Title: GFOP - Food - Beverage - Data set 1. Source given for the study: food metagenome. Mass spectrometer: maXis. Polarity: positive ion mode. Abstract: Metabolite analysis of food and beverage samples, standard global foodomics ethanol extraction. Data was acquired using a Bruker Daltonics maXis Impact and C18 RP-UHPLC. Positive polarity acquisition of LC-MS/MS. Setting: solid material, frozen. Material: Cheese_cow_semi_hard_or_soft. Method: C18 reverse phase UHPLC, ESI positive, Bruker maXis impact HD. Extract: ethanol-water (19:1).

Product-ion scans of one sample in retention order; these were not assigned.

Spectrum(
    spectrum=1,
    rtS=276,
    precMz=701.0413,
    ms2={
    326.2053: 100,
    229.1533: 55,
    327.2084: 21,
    217.1321: 19,
    136.0751: 19,
    340.1588: 16,
    235.1421: 16,
    263.1372: 10,
    226.1153: 10,
    245.1263: 10,
    230.1562: 8,
    453.2435: 4,
    341.1603: 4,
    578.2908: 3,
    643.3315: 3,
    360.1888: 3,
    530.7782: 3,
    328.2095: 3
}
)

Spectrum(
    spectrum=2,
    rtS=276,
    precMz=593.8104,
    ms2={
    302.1477: 100,
    136.0754: 48,
    181.0953: 22,
    303.1505: 20,
    268.1636: 18,
    183.1477: 15,
    155.0806: 15,
    351.1994: 14,
    292.1262: 14,
    205.0954: 14,
    211.1411: 11,
    382.1369: 11,
    240.1685: 9,
    188.0691: 9,
    310.2119: 9,
    339.2370: 9,
    349.1483: 7,
    70.0649: 7
}
)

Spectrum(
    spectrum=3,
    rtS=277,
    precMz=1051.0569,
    ms2={
    326.2051: 100,
    327.2082: 18,
    229.1530: 16,
    1051.0557: 14,
    887.9581: 5,
    888.4592: 5,
    340.1584: 4,
    453.2428: 3,
    778.4376: 3,
    263.1365: 3,
    831.4148: 3,
    328.2095: 3,
    245.1268: 3,
    888.9604: 3,
    235.1427: 2,
    360.1891: 2,
    756.8951: 2,
    831.9169: 2
}
)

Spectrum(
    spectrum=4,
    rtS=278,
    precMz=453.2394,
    ms2={
    120.0806: 100,
    217.1327: 70,
    227.1016: 57,
    245.1273: 43,
    166.0857: 41,
    199.1067: 35,
    326.1691: 16,
    70.0662: 14,
    143.1176: 13,
    268.1644: 12,
    72.0818: 11,
    218.1354: 11,
    171.1120: 11,
    121.0842: 11,
    169.0972: 10,
    228.1048: 9,
    374.1684: 8,
    246.1309: 8
}
)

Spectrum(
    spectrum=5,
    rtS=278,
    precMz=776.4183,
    ms2={
    245.1122: 100,
    583.3198: 36,
    725.4127: 26,
    230.1125: 19,
    296.1959: 16,
    331.1595: 14,
    584.3227: 13,
    246.1158: 13,
    707.4032: 12,
    626.3455: 11,
    455.2616: 11,
    726.4160: 10,
    342.1795: 10,
    197.1278: 9,
    395.2629: 8,
    355.1590: 7,
    472.2892: 6,
    496.3086: 6
}
)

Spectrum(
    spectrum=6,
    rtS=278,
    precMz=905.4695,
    ms2={
    491.2469: 100,
    735.3653: 69,
    905.4690: 43,
    326.1695: 38,
    227.1015: 31,
    736.3687: 30,
    492.2497: 26,
    570.2885: 16,
    245.1273: 15,
    740.3911: 15,
    471.2204: 14,
    217.1329: 14,
    268.1641: 12,
    737.3717: 8,
    265.1534: 7,
    741.3955: 7,
    415.2312: 7,
    327.1721: 7
}
)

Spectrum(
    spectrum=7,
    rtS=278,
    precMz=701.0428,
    ms2={
    326.2054: 100,
    229.1529: 58,
    235.1431: 20,
    327.2091: 18,
    340.1599: 18,
    217.1328: 17,
    136.0752: 16,
    245.1274: 12,
    263.1380: 10,
    226.1171: 10,
    230.1561: 8,
    328.2133: 5,
    578.2943: 5,
    195.1110: 5,
    218.1358: 5,
    341.1603: 4,
    643.3422: 3,
    360.1902: 3
}
)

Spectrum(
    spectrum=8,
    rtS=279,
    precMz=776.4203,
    ms2={
    245.1127: 100,
    583.3224: 35,
    230.1134: 20,
    296.1951: 19,
    725.4146: 17,
    331.1599: 15,
    246.1152: 13,
    584.3231: 13,
    455.2629: 12,
    707.4026: 12,
    626.3474: 11,
    342.1819: 10,
    395.2647: 9,
    197.1285: 8,
    726.4155: 8,
    355.1550: 7,
    472.2906: 7,
    397.2453: 6
}
)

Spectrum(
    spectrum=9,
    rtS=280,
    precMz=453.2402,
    ms2={
    120.0806: 100,
    217.1338: 63,
    227.1010: 62,
    245.1261: 52,
    166.0867: 43,
    199.1069: 30,
    326.1710: 18,
    143.1173: 16,
    169.1000: 14,
    70.0669: 13,
    121.0827: 13,
    218.1358: 12,
    171.1123: 12,
    102.0561: 11,
    120.0594: 9,
    201.1196: 9,
    228.1041: 9,
    387.2390: 9
}
)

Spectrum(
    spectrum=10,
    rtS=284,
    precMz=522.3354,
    ms2={
    251.1513: 100,
    147.0773: 78,
    364.2354: 74,
    130.0508: 55,
    211.1452: 42,
    183.1501: 32,
    376.1993: 28,
    223.1559: 24,
    166.0623: 22,
    234.1252: 22,
    260.1609: 22,
    365.2383: 17,
    252.1544: 16,
    86.0978: 14,
    324.2297: 13,
    421.2818: 12,
    110.0721: 11,
    308.1986: 10
}
)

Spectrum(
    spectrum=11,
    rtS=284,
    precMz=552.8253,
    ms2={
    193.0984: 100,
    136.0765: 87,
    221.0931: 31,
    288.2041: 23,
    86.0980: 23,
    401.2890: 21,
    514.3726: 21,
    258.1093: 18,
    371.1949: 16,
    271.1777: 13,
    215.1403: 12,
    243.1350: 11,
    194.1006: 10,
    334.1769: 9,
    137.0798: 9,
    529.3484: 8,
    253.1670: 7,
    240.0987: 7
}
)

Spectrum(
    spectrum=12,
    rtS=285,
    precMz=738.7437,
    ms2={
    326.2090: 100,
    229.1557: 54,
    213.1609: 18,
    327.2106: 18,
    340.1632: 17,
    136.0760: 15,
    185.1656: 14,
    217.1360: 8,
    226.1212: 8,
    230.1590: 7,
    245.1304: 7,
    453.2481: 4,
    376.2234: 4,
    261.1237: 4,
    211.1459: 4,
    195.1142: 4,
    341.1684: 4,
    70.0677: 3
}
)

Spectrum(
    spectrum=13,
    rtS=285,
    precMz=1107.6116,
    ms2={
    326.2087: 100,
    327.2112: 20,
    229.1552: 13,
    1107.6095: 13,
    1104.6442: 7,
    945.0119: 5,
    944.5056: 4,
    1105.6454: 4,
    453.2487: 4,
    340.1630: 4,
    778.4512: 3,
    213.1597: 3,
    945.5065: 3,
    328.2149: 2,
    136.0761: 2
}
)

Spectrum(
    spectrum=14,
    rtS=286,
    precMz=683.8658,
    ms2={
    120.0820: 100,
    371.1916: 94,
    406.7106: 83,
    613.3163: 60,
    295.1670: 54,
    86.0980: 50,
    371.6933: 39,
    407.2115: 38,
    403.1784: 37,
    182.0829: 34,
    480.2451: 31,
    293.1642: 28,
    136.0769: 22,
    307.1628: 21,
    480.7469: 20,
    101.0720: 20,
    614.3193: 19,
    199.1823: 19
}
)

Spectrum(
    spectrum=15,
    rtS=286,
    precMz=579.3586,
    ms2={
    365.1963: 100,
    147.0777: 83,
    478.2802: 61,
    130.0512: 45,
    260.1626: 33,
    110.0726: 29,
    347.1843: 24,
    211.1457: 23,
    393.2401: 20,
    366.1981: 19,
    251.1526: 18,
    479.2819: 18,
    183.1517: 16,
    86.0977: 15,
    575.3322: 12,
    450.2852: 10,
    223.1591: 10,
    392.2321: 9
}
)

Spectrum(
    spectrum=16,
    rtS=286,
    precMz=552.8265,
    ms2={
    136.0773: 100,
    193.0989: 98,
    86.0977: 32,
    221.0942: 22,
    401.2895: 21,
    258.1098: 20,
    288.2070: 20,
    253.1662: 19,
    194.1034: 16,
    371.1955: 14,
    243.1371: 13,
    137.0783: 13,
    271.1742: 12,
    240.1025: 11,
    226.1215: 11,
    353.1841: 10,
    215.1403: 10,
    199.1819: 9
}
)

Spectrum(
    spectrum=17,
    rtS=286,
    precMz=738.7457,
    ms2={
    326.2094: 100,
    229.1569: 51,
    327.2127: 24,
    213.1612: 17,
    340.1635: 17,
    136.0773: 16,
    185.1673: 15,
    217.1363: 9,
    226.1224: 8,
    230.1606: 8,
    245.1313: 7,
    261.1260: 7,
    86.0984: 5,
    453.2461: 5,
    376.2242: 4,
    700.3568: 4,
    312.1721: 3,
    502.2748: 3
}
)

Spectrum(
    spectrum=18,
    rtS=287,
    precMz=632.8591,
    ms2={
    185.1667: 100,
    213.1615: 43,
    244.0951: 38,
    86.0982: 35,
    469.2571: 34,
    582.3432: 28,
    120.0827: 21,
    313.1578: 18,
    216.0993: 17,
    583.3339: 15,
    358.1349: 15,
    228.1357: 15,
    253.1698: 15,
    200.1416: 14,
    327.2044: 13,
    471.2224: 12,
    452.2338: 11,
    72.0817: 11
}
)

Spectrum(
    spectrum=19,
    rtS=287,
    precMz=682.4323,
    ms2={
    120.0828: 100,
    371.1933: 76,
    86.0979: 73,
    406.7103: 60,
    613.3182: 52,
    295.1673: 43,
    185.1669: 41,
    407.2124: 37,
    231.1720: 36,
    510.8091: 35,
    371.6937: 33,
    403.1784: 32,
    182.0834: 30,
    293.1654: 25,
    136.0770: 25,
    307.1623: 24,
    199.1826: 24,
    183.1510: 24
}
)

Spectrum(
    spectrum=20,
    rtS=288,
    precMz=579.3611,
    ms2={
    365.1964: 100,
    147.0782: 64,
    129.1044: 49,
    478.2814: 49,
    130.0514: 40,
    110.0725: 31,
    211.1457: 30,
    169.1353: 28,
    86.0979: 28,
    366.1997: 27,
    260.1628: 27,
    183.1500: 24,
    212.1046: 23,
    347.1866: 19,
    393.2397: 17,
    230.1154: 15,
    136.0762: 14,
    70.0676: 14
}
)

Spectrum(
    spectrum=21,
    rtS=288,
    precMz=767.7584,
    ms2={
    326.2100: 100,
    229.1579: 48,
    300.1938: 29,
    201.1252: 27,
    327.2130: 17,
    173.1308: 14,
    340.1628: 14,
    473.2783: 10,
    226.1206: 7,
    301.1985: 6,
    136.0768: 6,
    230.1611: 5,
    217.1354: 5,
    198.1257: 5,
    72.0853: 4,
    195.1145: 4,
    328.2157: 4,
    255.1730: 4
}
)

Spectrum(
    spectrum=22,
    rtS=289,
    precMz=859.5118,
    ms2={
    859.5117: 100,
    258.1119: 56,
    730.9604: 45,
    230.1167: 44,
    169.1362: 43,
    851.0070: 42,
    731.4611: 39,
    850.5070: 38,
    197.1313: 31,
    615.8777: 31,
    437.2092: 28,
    441.3124: 27,
    231.1735: 25,
    851.5090: 24,
    616.3796: 24,
    240.1014: 22,
    731.9631: 20,
    567.3199: 19
}
)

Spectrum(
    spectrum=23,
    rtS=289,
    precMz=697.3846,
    ms2={
    201.1261: 100,
    229.1214: 53,
    183.1157: 25,
    469.2626: 24,
    582.3470: 22,
    228.1371: 17,
    86.0989: 14,
    202.1294: 14,
    244.0965: 12,
    211.1107: 11,
    313.1572: 11,
    695.4298: 11,
    583.3381: 11,
    470.2661: 10,
    357.1819: 8,
    120.0830: 8,
    324.1956: 8,
    342.2064: 8
}
)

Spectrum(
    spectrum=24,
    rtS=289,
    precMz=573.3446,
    ms2={
    169.1359: 100,
    230.1164: 64,
    86.0985: 56,
    197.1311: 50,
    258.1118: 47,
    231.1733: 47,
    212.1055: 43,
    240.1014: 39,
    510.8094: 29,
    213.0901: 23,
    70.0672: 23,
    338.1402: 23,
    167.0840: 23,
    437.2086: 23,
    195.0791: 20,
    183.1522: 19,
    241.0858: 17,
    496.8137: 17
}
)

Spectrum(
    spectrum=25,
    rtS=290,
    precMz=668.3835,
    ms2={
    245.1165: 100,
    622.0364: 26,
    246.1196: 12,
    70.0686: 6,
    366.2527: 6,
    120.0844: 5,
    474.7030: 4,
    623.0456: 4,
    217.1355: 4,
    392.1924: 4,
    325.2177: 4,
    227.1052: 4,
    489.2447: 3,
    247.1242: 3,
    383.2802: 3,
    472.7899: 3,
    473.2979: 3,
    199.1899: 2
}
)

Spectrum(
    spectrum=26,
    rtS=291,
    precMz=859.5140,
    ms2={
    859.5150: 100,
    258.1126: 75,
    230.1178: 66,
    169.1369: 59,
    730.9619: 51,
    197.1320: 47,
    731.4632: 40,
    851.0096: 39,
    441.3137: 37,
    231.1736: 37,
    850.5088: 36,
    437.2105: 35,
    615.8795: 34,
    240.1016: 32,
    338.1398: 28,
    310.2175: 25,
    211.1477: 25,
    454.2364: 24
}
)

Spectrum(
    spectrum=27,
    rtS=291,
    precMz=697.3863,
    ms2={
    201.1271: 100,
    229.1220: 44,
    183.1152: 22,
    469.2597: 21,
    86.0984: 17,
    582.3483: 16,
    228.1387: 15,
    211.1108: 13,
    244.0972: 11,
    230.1242: 11,
    202.1291: 11,
    313.1582: 10,
    583.3408: 9,
    470.2676: 9,
    695.4250: 8,
    120.0823: 8,
    156.1060: 6,
    342.2073: 6
}
)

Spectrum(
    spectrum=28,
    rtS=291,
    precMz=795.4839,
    ms2={
    795.4836: 100,
    231.1743: 57,
    280.1695: 52,
    326.1761: 47,
    441.3138: 38,
    183.1522: 37,
    227.1060: 37,
    199.1109: 36,
    209.0953: 35,
    211.1478: 35,
    393.2552: 35,
    439.2632: 31,
    680.3994: 27,
    680.9029: 26,
    308.1644: 24,
    169.1365: 23,
    737.4445: 23,
    421.2502: 22
}
)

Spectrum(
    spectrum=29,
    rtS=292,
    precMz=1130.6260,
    ms2={
    617.3133: 100,
    730.4003: 78,
    470.2430: 68,
    159.0936: 66,
    1130.6196: 59,
    228.1393: 56,
    342.1832: 53,
    243.1133: 49,
    941.5497: 48,
    315.1474: 44,
    941.0504: 41,
    359.2140: 40,
    600.2882: 34,
    504.2288: 34,
    713.3743: 32,
    731.4001: 32,
    414.2233: 32,
    231.1729: 31
}
)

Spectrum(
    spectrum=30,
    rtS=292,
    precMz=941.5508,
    ms2={
    941.5508: 100,
    292.1348: 64,
    421.1792: 55,
    136.0785: 36,
    441.3152: 23,
    181.1009: 22,
    730.9641: 20,
    730.3891: 19,
    825.9659: 17,
    731.4663: 17,
    826.4688: 16,
    883.0106: 14,
    882.5093: 14,
    231.1750: 13,
    422.1827: 13,
    617.3035: 13,
    615.8809: 12,
    211.1483: 12
}
)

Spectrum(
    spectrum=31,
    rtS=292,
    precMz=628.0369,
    ms2={
    136.0784: 100,
    292.1346: 81,
    181.1007: 56,
    231.1749: 44,
    421.1792: 43,
    86.0989: 30,
    169.1369: 27,
    197.1324: 20,
    275.1077: 19,
    293.1375: 15,
    258.1127: 13,
    264.1397: 12,
    183.1533: 12,
    118.0891: 11,
    70.0680: 10,
    510.8115: 10,
    137.0810: 9,
    211.1475: 8
}
)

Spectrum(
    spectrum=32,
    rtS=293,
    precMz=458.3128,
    ms2={
    251.1549: 100,
    364.2407: 78,
    376.2047: 45,
    166.0646: 27,
    223.1595: 26,
    183.1534: 23,
    234.1287: 22,
    211.1480: 19,
    252.1574: 18,
    365.2442: 18,
    110.0734: 17,
    261.1394: 12,
    86.0987: 12,
    70.0680: 10,
    377.2073: 9,
    279.1499: 9,
    132.1053: 7,
    178.1380: 5
}
)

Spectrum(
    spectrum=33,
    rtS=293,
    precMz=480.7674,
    ms2={
    136.0780: 100,
    181.1012: 39,
    292.1353: 17,
    169.1362: 12,
    70.0680: 12,
    421.1747: 11,
    458.2395: 11,
    457.7389: 11,
    86.0982: 10,
    137.0818: 10,
    466.2566: 8,
    258.1106: 7,
    119.0515: 7,
    72.0838: 7,
    298.1816: 6,
    167.0823: 6,
    338.1477: 6,
    147.0470: 5
}
)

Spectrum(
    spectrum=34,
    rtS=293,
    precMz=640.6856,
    ms2={
    136.0785: 100,
    181.1009: 32,
    292.1365: 21,
    230.1160: 9,
    147.0477: 7,
    169.1366: 7,
    86.0989: 7,
    119.0517: 6,
    258.1153: 6,
    421.1781: 6,
    595.3209: 6,
    293.1352: 6,
    275.1067: 6,
    137.0832: 5,
    195.0820: 5,
    231.1763: 5,
    493.5804: 5,
    70.0661: 4
}
)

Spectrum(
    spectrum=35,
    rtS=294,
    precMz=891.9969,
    ms2={
    725.4327: 100,
    475.2321: 80,
    583.3354: 79,
    227.1077: 53,
    707.4224: 41,
    726.4361: 40,
    326.1779: 40,
    626.3636: 37,
    296.2032: 36,
    230.1189: 35,
    331.1683: 33,
    584.3389: 26,
    395.2741: 26,
    455.2747: 23,
    476.2344: 19,
    708.4199: 18,
    249.1323: 17,
    496.3239: 16
}
)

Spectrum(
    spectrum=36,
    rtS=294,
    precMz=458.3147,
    ms2={
    251.1560: 100,
    364.2422: 67,
    376.2061: 44,
    166.0644: 25,
    223.1605: 23,
    234.1299: 23,
    183.1540: 21,
    211.1489: 16,
    365.2451: 14,
    110.0755: 13,
    261.1403: 12,
    86.0989: 12,
    252.1580: 12,
    279.1522: 12,
    377.2096: 9,
    70.0684: 9,
    132.1040: 7,
    178.1380: 6
}
)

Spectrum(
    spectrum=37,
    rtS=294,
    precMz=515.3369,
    ms2={
    365.2013: 100,
    478.2865: 53,
    110.0743: 31,
    183.1528: 28,
    347.1899: 23,
    366.2033: 21,
    251.1556: 20,
    479.2890: 19,
    211.1485: 18,
    70.0679: 13,
    489.2916: 12,
    86.0992: 10,
    223.1613: 10,
    342.2464: 10,
    393.2457: 10,
    279.1514: 9,
    132.1046: 8,
    450.2913: 8
}
)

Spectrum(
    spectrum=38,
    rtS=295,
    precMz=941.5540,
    ms2={
    292.1352: 100,
    941.5561: 86,
    421.1815: 68,
    136.0786: 57,
    181.1013: 33,
    441.3154: 29,
    730.3953: 22,
    231.1761: 22,
    730.9644: 21,
    326.1771: 20,
    211.1483: 19,
    183.1531: 18,
    169.1385: 17,
    197.1327: 17,
    725.4344: 17,
    617.3038: 16,
    688.4250: 16,
    825.9651: 16
}
)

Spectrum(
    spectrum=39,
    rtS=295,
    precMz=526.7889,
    ms2={
    120.0842: 100,
    227.1087: 53,
    217.1394: 48,
    219.1550: 42,
    245.1349: 40,
    166.0911: 39,
    247.1504: 30,
    199.1132: 25,
    169.1017: 19,
    471.2358: 18,
    326.1797: 15,
    318.1893: 14,
    316.1739: 13,
    374.1804: 11,
    265.1619: 10,
    415.2450: 10,
    121.0874: 9,
    141.1061: 9
}
)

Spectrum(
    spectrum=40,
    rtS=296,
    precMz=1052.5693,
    ms2={
    491.2625: 100,
    735.3883: 98,
    1052.5692: 87,
    736.3915: 44,
    326.1795: 29,
    806.4266: 29,
    492.2655: 26,
    227.1086: 21,
    570.3058: 19,
    887.4863: 19,
    562.3157: 17,
    471.2357: 16,
    807.4297: 14,
    245.1348: 11,
    737.3942: 11,
    888.4893: 10,
    217.1392: 10,
    788.4159: 10
}
)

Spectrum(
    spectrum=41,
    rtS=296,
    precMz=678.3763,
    ms2={
    227.1086: 100,
    621.3651: 68,
    199.1130: 38,
    491.2618: 32,
    326.1797: 31,
    622.3687: 29,
    265.1614: 26,
    166.0913: 21,
    550.3275: 17,
    359.7144: 17,
    120.0840: 15,
    593.3710: 14,
    228.1116: 12,
    522.3300: 12,
    70.0683: 11,
    298.1841: 10,
    245.1356: 9,
    217.1384: 8
}
)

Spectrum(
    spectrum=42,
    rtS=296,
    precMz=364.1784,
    ms2={
    120.0841: 100,
    326.1532: 43,
    103.0569: 18,
    326.6542: 17,
    121.0872: 10,
    285.1350: 9,
    317.1476: 7,
    275.1357: 7,
    222.1083: 5,
    349.1548: 5,
    262.1268: 5,
    340.1499: 4,
    171.0842: 4,
    341.1549: 3,
    335.1597: 3,
    327.1576: 3,
    319.1046: 3,
    104.0611: 3
}
)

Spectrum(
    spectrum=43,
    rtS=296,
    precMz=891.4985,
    ms2={
    475.2339: 100,
    725.4349: 98,
    583.3372: 95,
    227.1094: 85,
    326.1794: 67,
    726.4421: 57,
    230.1196: 53,
    296.2044: 49,
    626.3659: 49,
    707.4265: 48,
    331.1690: 48,
    197.1331: 34,
    584.3378: 32,
    395.2748: 30,
    455.2748: 28,
    476.2372: 24,
    708.4194: 24,
    527.2935: 24
}
)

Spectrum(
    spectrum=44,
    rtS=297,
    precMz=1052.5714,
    ms2={
    491.2634: 100,
    735.3900: 82,
    1052.5710: 62,
    736.3932: 36,
    326.1804: 34,
    492.2666: 27,
    227.1092: 26,
    806.4286: 23,
    570.3074: 18,
    471.2367: 17,
    562.3168: 16,
    887.4888: 15,
    245.1354: 13,
    217.1399: 12,
    807.4323: 11,
    318.1899: 10,
    415.2459: 10,
    316.1743: 9
}
)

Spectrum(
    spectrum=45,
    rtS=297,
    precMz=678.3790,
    ms2={
    227.1091: 100,
    621.3648: 63,
    199.1147: 39,
    265.1635: 27,
    326.1803: 25,
    491.2654: 24,
    622.3701: 24,
    550.3293: 20,
    136.0797: 18,
    166.0910: 18,
    593.3707: 16,
    120.0847: 16,
    359.7162: 14,
    70.0682: 13,
    522.3320: 13,
    228.1131: 12,
    245.1356: 11,
    217.1408: 11
}
)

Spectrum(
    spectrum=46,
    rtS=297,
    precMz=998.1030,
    ms2={
    998.1039: 100,
    534.2711: 58,
    405.2245: 53,
    258.1161: 33,
    441.3198: 30,
    249.1673: 25,
    277.1632: 20,
    882.5171: 18,
    843.4830: 17,
    730.9717: 17,
    535.2736: 17,
    883.0199: 16,
    730.3955: 15,
    406.2281: 14,
    421.1850: 14,
    731.4726: 13,
    939.5610: 13,
    101.0744: 13
}
)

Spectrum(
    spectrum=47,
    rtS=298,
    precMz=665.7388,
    ms2={
    249.1671: 100,
    136.0798: 91,
    231.1767: 75,
    86.0999: 68,
    405.2249: 65,
    258.1152: 65,
    534.2701: 52,
    277.1635: 51,
    169.1385: 48,
    622.0442: 41,
    292.1366: 39,
    211.1494: 37,
    183.1556: 35,
    230.1202: 34,
    197.1358: 29,
    101.0739: 26,
    70.0680: 22,
    510.8169: 19
}
)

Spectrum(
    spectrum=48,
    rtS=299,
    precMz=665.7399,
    ms2={
    622.0458: 100,
    136.0793: 94,
    249.1674: 74,
    86.1001: 73,
    231.1774: 63,
    258.1164: 61,
    405.2246: 54,
    169.1377: 39,
    292.1385: 37,
    534.2701: 33,
    277.1640: 32,
    183.1565: 29,
    211.1496: 28,
    101.0733: 28,
    70.0687: 25,
    230.1205: 20,
    197.1327: 20,
    510.8203: 18
}
)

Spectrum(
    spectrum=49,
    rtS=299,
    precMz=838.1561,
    ms2={
    245.1200: 100,
    583.3391: 50,
    653.3761: 22,
    453.2550: 20,
    246.1243: 18,
    455.2808: 18,
    340.1722: 15,
    827.4517: 15,
    226.1255: 13,
    342.1917: 12,
    472.3050: 12,
    584.3444: 11,
    654.3809: 11,
    635.3713: 9,
    828.4559: 9,
    197.1351: 9,
    70.0683: 8,
    639.3700: 7
}
)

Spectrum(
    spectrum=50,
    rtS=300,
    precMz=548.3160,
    ms2={
    136.0803: 100,
    182.0877: 88,
    165.0611: 84,
    339.2141: 75,
    86.1003: 56,
    410.2545: 55,
    541.2981: 55,
    470.2585: 36,
    183.1558: 35,
    342.1953: 34,
    120.0848: 34,
    347.1834: 21,
    201.1115: 21,
    229.1093: 19,
    340.2150: 18,
    211.1513: 17,
    200.1115: 17,
    542.3011: 17
}
)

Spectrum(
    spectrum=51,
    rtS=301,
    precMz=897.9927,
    ms2={
    187.1146: 100,
    668.8514: 65,
    245.1949: 60,
    604.8195: 55,
    669.3528: 52,
    790.9448: 49,
    775.8992: 47,
    791.4460: 47,
    832.9435: 46,
    776.4051: 45,
    832.4462: 45,
    371.2065: 42,
    373.2574: 33,
    605.3201: 32,
    215.1109: 32,
    86.0997: 31,
    897.9918: 31,
    258.1173: 31
}
)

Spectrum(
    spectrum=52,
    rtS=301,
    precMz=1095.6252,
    ms2={
    1095.6233: 100,
    541.2967: 38,
    801.4576: 34,
    688.3694: 34,
    914.5413: 31,
    470.2578: 29,
    326.2174: 28,
    339.2137: 27,
    410.2543: 24,
    279.1424: 20,
    802.4620: 18,
    670.4138: 16,
    557.3234: 15,
    915.5503: 15,
    689.3734: 13,
    342.1970: 12,
    542.2999: 10,
    783.5001: 10
}
)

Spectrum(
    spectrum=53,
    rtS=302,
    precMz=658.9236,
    ms2={
    251.1641: 100,
    364.2539: 100,
    188.0812: 77,
    292.1450: 76,
    205.1091: 72,
    574.4017: 63,
    211.1561: 46,
    183.1597: 28,
    376.2180: 26,
    159.1009: 25,
    324.2467: 24,
    365.2552: 23,
    575.4034: 22,
    402.1977: 22,
    336.2341: 22,
    421.3050: 22,
    234.1357: 17,
    223.1679: 17
}
)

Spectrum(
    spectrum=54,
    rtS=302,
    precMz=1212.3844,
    ms2={
    245.1267: 100,
    583.3548: 44,
    827.4739: 23,
    584.3585: 15,
    455.2896: 11,
    246.1298: 11,
    828.4781: 10,
    1032.6610: 8,
    638.3848: 6,
    342.2013: 6,
    373.1934: 6,
    555.3574: 6,
    355.1811: 6,
    888.0108: 6,
    472.3173: 6,
    1033.6663: 5,
    888.5116: 5,
    682.4286: 4
}
)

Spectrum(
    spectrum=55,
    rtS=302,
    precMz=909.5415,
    ms2={
    245.1274: 100,
    583.3546: 34,
    827.4738: 19,
    455.2901: 17,
    136.0837: 16,
    342.2000: 14,
    638.3815: 14,
    246.1302: 13,
    584.3596: 12,
    159.1008: 12,
    235.1576: 11,
    217.1440: 11,
    296.2138: 10,
    472.3152: 9,
    828.4758: 9,
    263.1544: 8,
    120.0875: 8,
    308.2132: 8
}
)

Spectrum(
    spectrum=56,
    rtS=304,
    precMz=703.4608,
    ms2={
    136.0851: 100,
    227.1903: 87,
    199.1938: 85,
    231.1857: 84,
    292.1484: 81,
    86.1031: 78,
    647.3809: 56,
    421.1996: 53,
    181.1094: 35,
    258.1258: 34,
    390.2638: 27,
    169.1447: 27,
    183.1620: 24,
    518.3318: 23,
    648.3848: 22,
    211.1585: 21,
    197.1415: 20,
    534.2898: 20
}
)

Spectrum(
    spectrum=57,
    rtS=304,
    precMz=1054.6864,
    ms2={
    1054.6855: 100,
    647.3811: 47,
    292.1483: 24,
    421.1994: 23,
    441.3360: 22,
    227.1906: 21,
    518.3306: 17,
    648.3847: 16,
    136.0849: 14,
    939.5967: 12,
    199.1938: 12,
    956.6049: 12,
    390.2642: 12,
    534.2904: 12,
    939.0964: 11,
    258.1256: 11,
    843.5142: 10,
    619.3840: 10
}
)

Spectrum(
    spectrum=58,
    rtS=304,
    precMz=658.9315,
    ms2={
    251.1667: 100,
    364.2582: 100,
    188.0834: 76,
    292.1481: 73,
    205.1111: 65,
    574.4080: 61,
    211.1581: 44,
    183.1618: 28,
    376.2230: 28,
    324.2499: 26,
    365.2615: 24,
    159.1023: 23,
    421.3094: 23,
    575.4121: 21,
    336.2386: 19,
    402.2040: 19,
    166.0723: 16,
    223.1701: 16
}
)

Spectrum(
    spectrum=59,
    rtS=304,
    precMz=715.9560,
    ms2={
    365.2174: 100,
    478.3083: 85,
    292.1483: 80,
    688.4581: 65,
    205.1109: 56,
    188.0833: 53,
    393.2629: 47,
    211.1585: 27,
    689.4620: 27,
    366.2195: 23,
    402.2027: 23,
    393.7649: 22,
    479.3110: 21,
    450.3108: 20,
    159.1026: 19,
    242.1658: 19,
    420.2151: 17,
    251.1669: 17
}
)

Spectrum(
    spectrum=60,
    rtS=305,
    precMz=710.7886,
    ms2={
    365.2174: 100,
    478.3093: 69,
    292.1487: 63,
    688.4570: 49,
    199.1940: 48,
    188.0828: 44,
    393.2620: 42,
    205.1108: 41,
    136.0846: 41,
    86.1030: 39,
    227.1897: 35,
    211.1587: 29,
    231.1872: 29,
    183.1616: 24,
    402.2035: 20,
    159.1026: 17,
    324.2507: 16,
    347.2042: 15
}
)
